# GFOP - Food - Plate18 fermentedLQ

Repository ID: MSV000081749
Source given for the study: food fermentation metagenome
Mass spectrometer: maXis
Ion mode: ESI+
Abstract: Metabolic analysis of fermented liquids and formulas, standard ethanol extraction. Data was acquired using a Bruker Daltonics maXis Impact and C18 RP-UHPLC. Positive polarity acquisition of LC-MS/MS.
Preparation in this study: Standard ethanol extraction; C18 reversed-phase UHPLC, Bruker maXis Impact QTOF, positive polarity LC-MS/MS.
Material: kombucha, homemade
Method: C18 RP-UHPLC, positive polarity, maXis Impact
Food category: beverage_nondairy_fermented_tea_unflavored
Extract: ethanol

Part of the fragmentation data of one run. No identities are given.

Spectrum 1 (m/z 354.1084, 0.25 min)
strong (>30%): 143.0192 161.0300 173.0306 185.0297 203.0479 245.0506 263.0620
medium (5-30%): 85.0297 97.0284 117.0306 119.0220 127.0386 144.0215 145.0516 147.0374 153.0389 155.0186 162.0327 163.0252 167.0196 175.0580 187.0308 191.0388 197.0287 198.0308 204.0431 215.0405 221.0474 227.0421 233.0521 246.0519 247.0524 257.0504 264.0562 275.0588 276.0630

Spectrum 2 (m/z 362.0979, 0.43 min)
strong (>30%): 153.0176 203.0520
medium (5-30%): 97.0283 127.0391 145.0519 152.0199 154.0246 155.0289 158.9965 161.0275 185.0160 185.0421 191.0394 200.0455 201.0079 219.0169 231.0840 243.0152 261.0314 279.0334
weak (<5%): 146.0247 170.9950 171.0298 182.0343

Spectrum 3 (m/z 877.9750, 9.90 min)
strong (>30%): 99.0821 117.0913 175.1333
medium (5-30%): 87.0456 108.0851 115.0754 137.1051 157.1204 166.1252 176.1391 233.1734 234.1763 291.2136 351.7285 380.2446 389.2595 400.2633 409.7713 438.2903 447.2913 467.3083 496.3337 496.8339 497.3233 505.3331 525.3496 525.8574 526.3590 554.3729 554.8768 583.3945 612.9146 621.4236 641.4451 641.9415 679.4535

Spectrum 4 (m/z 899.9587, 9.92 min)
strong (>30%): 899.9559
medium (5-30%): 117.0902 496.3305 496.8319 525.3514 554.3691 583.3915 641.4365
weak (<5%): 87.0446 108.0869 157.1213 175.1335 186.1242 233.1755 371.2454 380.2489 389.2540 409.2699 409.7682 438.2852 438.7968 447.2910 467.3087 467.8122 525.8477 554.8736 563.3774 583.8905 612.4152 612.9149 670.4590 670.9600 679.4678 699.4734 795.5328 854.5925

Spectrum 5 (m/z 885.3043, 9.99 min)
strong (>30%): 108.0866 115.0756 117.0913 137.1075 157.1221 175.1323 233.1753 881.6114
medium (5-30%): 87.0459 99.0799 166.1285 177.1191 186.1253 195.1484 215.1509 224.1692 244.1642 255.1613 291.2160 313.2027 371.2406 389.2493 429.2841 447.2924 487.3235 505.3367 563.3793 621.4205 679.4674 737.5018 795.5531 796.5487 853.5886 854.5966 881.2742 881.9427

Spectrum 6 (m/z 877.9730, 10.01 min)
strong (>30%): 117.0914 157.1220 175.1334 233.1751
medium (5-30%): 59.0535 87.0459 99.0805 108.0861 115.0758 118.0956 137.1088 166.1273 176.1367 247.8312 273.1887 291.2187 380.2444 389.2501 407.2950 409.2673 409.7693 438.2878 447.2939 467.3001 467.8067 496.3287 525.3479 554.3774 554.8703 583.3931 612.9118 641.4424 641.9377 671.4526 679.4720 853.5890

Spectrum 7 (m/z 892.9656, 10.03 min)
strong (>30%): 117.0915 157.1211 175.1324 186.1237 313.1998 380.2439 409.2693 438.2866 438.7908 447.2939 467.3091 496.3311 496.8316 505.3358 525.3524 525.8538 554.3734 554.8738 583.3925 583.8911 612.4127 612.9125 641.4392 641.9398 670.4526 699.4740 795.5447 853.5887
medium (5-30%): 215.1444 273.1840 389.2487 409.7679 467.8108 670.9565 679.4569 737.4988

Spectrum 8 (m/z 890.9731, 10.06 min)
strong (>30%): 117.0914 157.1031 175.1325 233.1734 380.2432 389.2496 409.2674 438.2871 447.2914 467.3064 467.8086 496.3312 496.8346 525.3506 525.8508 554.3728 554.8724 583.3908 583.8968 612.4126 612.9174 641.4327 670.4547 699.4759 795.5471 853.5867
medium (5-30%): 157.1212 186.1232 273.1835 409.7712 438.7936 505.3353 563.3784 641.9327 670.9536 737.5070

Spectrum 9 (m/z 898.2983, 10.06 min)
strong (>30%): 108.0865 117.0927 175.1330 233.1734 273.1801 380.2469 380.7534 389.2451 409.2670 438.2892 438.7839 447.2935 467.3117 467.8083 496.3305 496.8321 505.3320 525.3495 525.8528 554.3752 554.8667 555.3742 563.3922 583.3937 583.9052 612.4156 641.4341 641.9379 670.4545 670.9670 679.4619 699.4665 699.9796 795.5418 796.5410 853.5824

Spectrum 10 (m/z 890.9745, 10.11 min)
strong (>30%): 117.0911 175.1343 186.1252 233.1754 380.2431 409.2675 409.7717 438.2868 438.7897 447.2939 467.3079 467.8092 496.3286 496.8281 505.3336 525.3521 525.8533 554.3734 554.8730 583.3918 583.8969 612.4109 612.9142 641.4352 853.5920
medium (5-30%): 157.1046 244.1659 273.1870 351.2267 380.7459 389.2517 641.9326 670.4553 670.9626 679.4634 699.4693

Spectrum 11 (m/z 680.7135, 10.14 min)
strong (>30%): 680.7148
medium (5-30%): 175.1326 233.1705 262.2533 280.2650 284.8174 380.2458 409.2694 438.2872 447.2892 467.3098 467.8136 496.3307 505.3354 525.3483 525.8565 554.3753 554.8760 583.3957 583.8902 612.4124 646.6213 664.6297
weak (<5%): 115.0794 117.0941 232.1142 351.2957 380.7520 409.7756 435.2854 496.8326 563.3787 612.9209 621.4199 665.6329

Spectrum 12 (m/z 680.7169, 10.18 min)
strong (>30%): 680.7151
medium (5-30%): 108.0836 117.0926 175.1313 284.8172 371.2415 380.2395 409.2666 438.2903 447.2860 467.3074 495.3199 496.3371 525.3537 525.8550 554.3784 583.3916 583.8960 612.4108
weak (<5%): 137.1090 233.1754 263.2411 389.2545 400.2610 466.2965 487.3261 496.8311 554.8685 555.3817 563.3777 612.9173 613.4135 641.4319 641.9339 642.4281 664.6236
